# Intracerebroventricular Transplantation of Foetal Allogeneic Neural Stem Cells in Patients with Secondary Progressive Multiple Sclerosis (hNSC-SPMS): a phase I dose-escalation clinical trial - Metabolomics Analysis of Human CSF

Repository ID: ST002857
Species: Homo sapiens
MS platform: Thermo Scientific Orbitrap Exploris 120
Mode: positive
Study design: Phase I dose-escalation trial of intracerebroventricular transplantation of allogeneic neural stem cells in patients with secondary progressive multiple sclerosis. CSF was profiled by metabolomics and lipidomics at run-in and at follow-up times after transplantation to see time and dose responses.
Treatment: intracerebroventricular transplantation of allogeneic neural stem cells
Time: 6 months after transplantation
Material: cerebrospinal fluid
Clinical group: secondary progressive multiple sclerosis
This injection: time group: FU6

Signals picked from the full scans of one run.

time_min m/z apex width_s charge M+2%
2.50 110.5218 8.6e4 5 - -
2.50 821.5885 7.6e4 5 - -
2.50 870.2241 7.3e4 3 - -
2.50 846.1141 6.1e4 1 - -
2.50 927.2499 5.8e4 5 - -
2.50 914.1971 5.3e4 4 - -
2.51 531.3508 1.9e5 1 - -
2.51 122.9696 7.8e4 6 - -
2.51 931.2040 6.7e4 6 - -
2.51 149.9974 5.0e4 5 - -
2.51 807.0689 2.0e5 8 - -
2.51 628.1953 1.9e5 6 - -
2.51 810.0927 6.2e4 5 - -
2.51 851.2523 5.7e4 4 - -
2.52 487.3244 3.7e5 1 1 -
2.52 593.1581 1.4e5 2 1 -
2.52 617.1556 1.3e5 4 1 -
2.52 482.3691 8.6e4 1 - -
2.52 635.1483 7.8e4 5 - -
2.52 283.2243 7.1e4 2 - -
2.52 678.4793 5.5e4 1 - -
2.52 443.2981 5.3e5 1 - -
2.52 298.2741 5.1e5 2 1 -
2.52 343.2858 1.5e5 6 - -
2.52 797.0852 1.1e5 5 - -
2.52 438.3428 1.0e5 1 - -
2.52 131.9619 7.5e4 7 - -
2.52 308.2949 5.3e4 2 - -
2.52 399.2718 8.4e5 1 1 -
2.52 280.2635 5.3e5 1 - -
2.52 612.2002 3.4e5 4 1 36
2.52 711.1287 2.2e5 2 1 47
2.52 706.1737 1.0e5 2 - -
2.52 639.4085 8.5e4 1 - -
2.52 865.2678 7.5e4 5 - -
2.52 634.4530 6.5e4 2 - -
2.52 501.1078 6.2e4 2 - -
2.53 355.2456 5.1e5 1 1 -
2.53 629.1958 1.0e5 5 - -
2.53 630.1925 7.4e4 5 1 -
